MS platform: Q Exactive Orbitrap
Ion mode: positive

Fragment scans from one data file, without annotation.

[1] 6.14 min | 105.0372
105.0373  999; 88.0222  597; 83.0610  59; 80.0501  27; 62.9907  26

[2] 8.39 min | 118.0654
118.0651  999; 72.0815  860; 96.0813  544; 103.0455  336; 76.0223  274; 91.0548  219; 55.0550  162; 83.0610  110; 70.0659  102; 65.0063  97; 88.0221  75
